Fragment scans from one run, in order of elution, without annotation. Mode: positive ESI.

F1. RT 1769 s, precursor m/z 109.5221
(77.999 15%), (86.007 2%), (87.005 100%), (96.010 7%)

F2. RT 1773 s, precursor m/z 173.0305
(99.004 4%), (104.009 3%), (122.020 33%), (132.004 24%), (149.941 4%), (150.014 100%), (173.030 4%)

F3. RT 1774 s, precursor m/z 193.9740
(58.066 41%), (59.050 42%), (60.053 14%), (88.048 6%), (101.060 21%), (107.961 11%), (108.962 47%), (112.007 6%),
(130.017 100%), (135.044 86%), (141.970 41%), (142.978 13%), (148.027 23%), (152.949 33%), (170.958 51%), (170.973 98%)

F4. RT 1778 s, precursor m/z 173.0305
(99.004 6%), (122.019 36%), (132.004 26%), (149.941 3%), (150.014 100%), (173.030 7%)

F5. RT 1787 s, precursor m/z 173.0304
(99.004 4%), (122.020 36%), (132.004 26%), (149.941 3%), (150.014 100%), (173.030 4%)

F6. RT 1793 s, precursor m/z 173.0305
(99.004 4%), (122.020 37%), (131.930 3%), (132.004 27%), (149.940 4%), (150.014 100%), (173.031 7%)

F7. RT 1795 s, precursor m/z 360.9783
(59.991 2%), (72.081 5%), (80.948 2%), (88.022 22%), (105.034 7%), (116.053 100%), (118.049 6%), (163.075 23%),
(164.079 20%), (231.971 22%), (314.846 2%), (360.978 93%)

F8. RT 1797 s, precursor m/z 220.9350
(57.071 2%), (59.050 8%), (80.948 3%), (87.045 11%), (90.977 100%), (101.060 2%), (133.958 2%)

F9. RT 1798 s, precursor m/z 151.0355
(82.014 11%), (82.945 2%), (86.993 8%), (87.004 8%), (89.060 96%), (100.025 38%), (105.004 15%), (107.071 2%),
(110.009 18%), (118.035 10%), (128.020 100%), (146.030 20%), (151.035 8%)

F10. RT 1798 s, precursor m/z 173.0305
(99.004 5%), (122.020 36%), (132.004 23%), (149.941 4%), (150.014 100%), (173.030 5%)

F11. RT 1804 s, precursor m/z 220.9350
(57.071 2%), (59.050 9%), (80.948 4%), (87.045 12%), (90.977 100%), (101.060 3%), (133.938 2%), (203.180 3%)

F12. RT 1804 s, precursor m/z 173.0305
(99.004 4%), (122.020 35%), (131.930 3%), (132.004 23%), (149.941 4%), (150.014 100%), (173.031 5%)

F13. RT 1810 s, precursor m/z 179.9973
(56.966 16%), (59.991 4%), (88.022 28%), (89.060 2%), (97.992 14%), (107.071 3%), (113.964 3%), (116.002 5%),
(116.053 100%), (163.133 2%), (179.997 18%)

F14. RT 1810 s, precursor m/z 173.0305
(99.004 6%), (122.020 29%), (132.004 22%), (149.940 4%), (150.014 100%), (173.030 6%)

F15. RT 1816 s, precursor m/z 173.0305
(99.004 4%), (100.076 3%), (104.009 2%), (122.020 34%), (132.004 26%), (149.941 4%), (150.014 100%), (173.031 4%)

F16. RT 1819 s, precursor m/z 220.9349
(59.050 7%), (80.948 3%), (87.045 12%), (90.977 100%)

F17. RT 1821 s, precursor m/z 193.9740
(58.066 26%), (59.050 25%), (60.053 18%), (85.026 4%), (101.060 9%), (108.961 38%), (111.969 5%), (125.964 6%),
(130.017 55%), (135.044 72%), (141.970 24%), (142.978 28%), (148.028 18%), (152.948 26%), (155.975 9%), (170.959 36%),
(170.973 100%)

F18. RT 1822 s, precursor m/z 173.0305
(99.004 4%), (122.020 37%), (132.004 24%), (149.941 3%), (150.014 100%), (173.030 6%)

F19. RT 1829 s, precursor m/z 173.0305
(99.004 5%), (100.076 3%), (109.101 2%), (113.060 5%), (122.020 31%), (132.004 24%), (145.035 2%), (149.941 3%),
(150.014 100%), (173.031 5%)

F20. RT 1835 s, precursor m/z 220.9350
(59.050 8%), (80.948 3%), (87.045 14%), (90.977 100%), (101.060 3%), (198.001 2%), (203.180 3%)

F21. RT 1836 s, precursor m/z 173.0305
(99.004 4%), (122.020 40%), (132.004 24%), (149.941 4%), (150.014 100%), (173.031 7%)

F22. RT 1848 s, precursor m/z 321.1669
(57.071 48%), (72.045 6%), (100.076 41%), (156.139 100%), (321.167 8%)

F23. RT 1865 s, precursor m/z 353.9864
(59.991 2%), (72.082 12%), (88.022 11%), (103.076 2%), (116.053 47%), (162.960 2%), (172.981 5%), (190.991 6%),
(206.968 9%), (222.980 1%), (224.979 11%), (245.061 2%), (278.042 1%), (290.041 3%), (319.999 1%), (353.986 100%)

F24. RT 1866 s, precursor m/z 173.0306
(99.004 3%), (122.020 33%), (132.004 24%), (149.941 4%), (150.014 100%), (173.031 6%)

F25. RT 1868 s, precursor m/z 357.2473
(60.056 2%), (72.082 2%), (88.022 3%), (90.977 5%), (116.053 9%), (117.057 3%), (119.086 4%), (120.089 2%),
(135.044 2%), (147.081 4%), (148.084 5%), (149.060 4%), (150.063 3%), (177.091 80%), (178.095 100%), (220.935 5%),
(221.972 3%), (288.923 5%), (293.045 7%)

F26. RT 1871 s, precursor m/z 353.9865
(59.991 2%), (72.082 12%), (88.022 14%), (103.076 2%), (116.053 47%), (162.960 2%), (172.980 4%), (190.991 6%),
(206.968 8%), (222.981 1%), (224.979 11%), (245.063 2%), (278.042 2%), (290.042 3%), (319.998 1%), (353.986 100%)

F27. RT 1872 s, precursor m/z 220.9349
(57.071 2%), (59.050 8%), (80.949 9%), (87.045 14%), (90.977 100%), (101.061 3%), (105.070 2%), (198.001 6%),
(203.179 7%)

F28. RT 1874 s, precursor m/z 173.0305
(99.004 5%), (109.102 3%), (122.020 30%), (132.004 24%), (149.941 4%), (150.014 100%), (173.030 7%)

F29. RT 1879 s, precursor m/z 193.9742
(50.074 5%), (58.066 31%), (59.050 48%), (59.079 5%), (60.054 14%), (64.017 10%), (72.065 6%), (101.060 15%),
(107.961 8%), (108.962 63%), (111.969 7%), (112.007 12%), (125.964 11%), (130.017 98%), (134.844 7%), (135.044 93%),
(135.117 13%), (141.970 41%), (148.028 26%), (152.950 39%), (153.033 7%), (155.975 11%), (170.959 64%), (170.973 100%)

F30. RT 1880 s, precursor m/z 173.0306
(99.004 5%), (122.020 30%), (132.004 26%), (149.941 3%), (150.014 100%), (173.030 6%)

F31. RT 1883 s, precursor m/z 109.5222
(77.999 15%), (86.007 2%), (87.005 100%), (96.010 8%)

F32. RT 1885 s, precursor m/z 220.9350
(57.071 3%), (59.050 9%), (80.949 4%), (87.045 13%), (90.977 100%), (101.060 4%), (133.962 2%), (198.001 2%)

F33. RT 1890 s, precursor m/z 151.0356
(68.983 6%), (82.014 9%), (86.993 8%), (87.004 5%), (89.060 86%), (100.025 35%), (105.004 13%), (107.070 3%),
(110.009 15%), (118.035 10%), (123.014 3%), (128.020 100%), (133.956 2%), (146.030 17%), (151.034 7%)

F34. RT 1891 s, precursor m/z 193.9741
(56.059 6%), (58.066 36%), (59.050 40%), (60.053 14%), (62.091 5%), (84.110 6%), (101.061 8%), (107.960 11%),
(108.961 45%), (112.006 8%), (122.849 6%), (130.017 100%), (135.044 100%), (135.117 10%), (141.971 36%), (142.979 8%),
(148.027 13%), (152.948 32%), (155.974 7%), (170.959 37%), (170.973 90%), (188.213 7%)

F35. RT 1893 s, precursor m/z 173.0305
(99.004 4%), (100.076 3%), (109.102 3%), (122.020 38%), (132.004 23%), (149.941 4%), (150.014 100%), (173.030 8%)

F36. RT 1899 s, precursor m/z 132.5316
(79.997 4%), (86.097 4%), (88.005 6%), (88.022 2%), (89.003 100%), (97.010 2%), (98.008 51%), (100.015 4%),
(101.012 6%), (112.018 9%), (114.092 3%), (117.960 17%), (118.968 3%)

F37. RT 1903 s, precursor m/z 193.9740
(54.065 5%), (58.066 32%), (59.050 40%), (60.053 12%), (66.055 5%), (90.062 5%), (107.960 10%), (108.961 49%),
(125.964 6%), (130.017 88%), (135.044 100%), (141.944 6%), (141.971 34%), (142.979 24%), (148.027 9%), (152.949 31%),
(153.033 8%), (155.975 7%), (170.959 34%), (170.973 76%), (193.975 6%)

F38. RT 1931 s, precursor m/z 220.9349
(59.050 10%), (80.948 7%), (87.045 13%), (90.977 100%), (101.060 3%), (203.179 3%)

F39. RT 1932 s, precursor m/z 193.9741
(58.066 26%), (59.050 29%), (60.053 6%), (69.015 5%), (87.045 7%), (101.060 8%), (107.960 7%), (108.961 53%),
(109.936 5%), (112.006 6%), (123.970 6%), (130.017 85%), (135.044 100%), (135.116 6%), (141.970 27%), (148.027 25%),
(152.948 13%), (153.033 9%), (170.959 45%), (170.974 68%)

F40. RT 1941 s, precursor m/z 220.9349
(59.050 8%), (80.948 8%), (87.045 13%), (90.977 100%), (101.060 2%), (133.960 3%)

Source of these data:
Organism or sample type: Piper nigrum
Acquired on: Q Exactive
Material: leaf
Project: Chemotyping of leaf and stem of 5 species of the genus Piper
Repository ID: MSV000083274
